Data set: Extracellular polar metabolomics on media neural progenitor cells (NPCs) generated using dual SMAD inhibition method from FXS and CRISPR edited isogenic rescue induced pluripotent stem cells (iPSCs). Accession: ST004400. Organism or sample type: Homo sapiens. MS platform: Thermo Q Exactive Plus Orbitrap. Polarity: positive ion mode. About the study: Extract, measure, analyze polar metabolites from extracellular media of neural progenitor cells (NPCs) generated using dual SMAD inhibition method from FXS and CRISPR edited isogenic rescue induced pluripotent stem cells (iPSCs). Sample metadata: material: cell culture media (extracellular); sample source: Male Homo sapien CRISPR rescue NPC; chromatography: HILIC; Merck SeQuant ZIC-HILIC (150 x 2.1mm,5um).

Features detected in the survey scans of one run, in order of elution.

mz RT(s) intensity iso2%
201.160 6 5.2e4 -
100.051 9 4.1e4 -
198.112 10 5.4e4 -
236.103 10 4.6e4 -
100.040 12 4.2e4 -
178.131 13 8.7e4 -
191.092 13 5.6e4 -
172.169 13 5.0e4 -
97.029 13 4.3e4 -
89.060 13 4.0e4 -
193.154 20 3.9e4 -
172.112 22 5.2e4 -
282.119 22 4.0e4 -
249.123 22 3.9e4 -
205.108 23 6.0e4 -
176.070 23 5.9e4 -
235.080 23 4.5e4 -
91.055 25 2.5e5 -
497.235 25 5.9e4 -
278.065 25 5.2e4 -
476.306 25 5.0e4 -
144.927 25 4.1e4 -
136.067 26 9.0e4 -
248.077 26 8.6e4 -
225.087 26 6.9e4 -
432.280 26 6.2e4 -
218.092 26 5.7e4 -
204.113 26 4.9e4 -
85.040 28 4.9e4 -
97.040 28 4.6e4 -
321.131 29 5.2e4 -
284.196 29 5.1e4 -
174.077 29 4.9e4 -
224.103 29 4.8e4 -
453.209 30 8.4e4 -
365.157 30 6.4e4 -
409.271 30 4.9e4 -
239.248 30 4.7e4 -
97.029 30 4.2e4 -
91.055 32 2.6e5 -
164.070 32 6.3e4 -
585.288 32 5.6e4 -
140.034 32 5.3e4 -
87.044 32 5.0e4 -
224.139 32 4.8e4 -
245.149 32 4.6e4 -
328.296 32 3.9e4 -
318.077 32 3.7e4 -
239.211 33 6.3e4 -
300.201 33 5.7e4 -
130.164 33 5.4e4 -
128.107 33 4.5e4 -
163.050 35 5.8e4 -
139.988 35 4.8e4 -
428.275 35 4.7e4 -
168.066 36 1.2e5 -
206.092 36 7.8e4 -
150.074 38 6.1e4 -
118.082 39 1.2e5 -
241.101 39 5.5e4 -
164.067 39 5.4e4 -
206.081 40 4.6e4 -
283.175 42 7.9e4 -
210.196 42 4.9e4 -
89.060 42 4.4e4 -
132.056 42 4.2e4 -
131.156 43 6.4e4 -
125.084 43 3.8e4 -
130.154 45 1.0e5 -
123.067 45 5.6e4 -
235.080 45 5.6e4 -
205.108 45 5.3e4 -
209.013 45 4.9e4 -
130.164 46 8.1e4 -
156.065 46 5.3e4 -
234.185 46 5.2e4 -
388.341 46 4.6e4 -
136.067 48 7.9e4 -
128.090 48 6.4e4 -
139.106 48 6.2e4 -
270.109 48 5.8e4 -
214.984 48 4.5e4 -
128.107 48 4.2e4 -
178.130 49 5.5e4 -
176.070 49 4.9e4 -
180.065 49 4.8e4 -
129.055 51 6.1e4 -
75.056 51 5.6e4 -
585.287 51 4.5e4 -
196.133 51 4.5e4 -
321.130 52 5.3e4 -
97.040 52 5.0e4 -
118.089 56 3.1e5 -
122.085 56 1.3e5 -
118.092 56 8.0e4 -
257.113 56 7.1e4 -
136.057 56 7.1e4 -
100.051 56 5.4e4 -
353.145 56 4.3e4 -
461.181 56 4.1e4 -
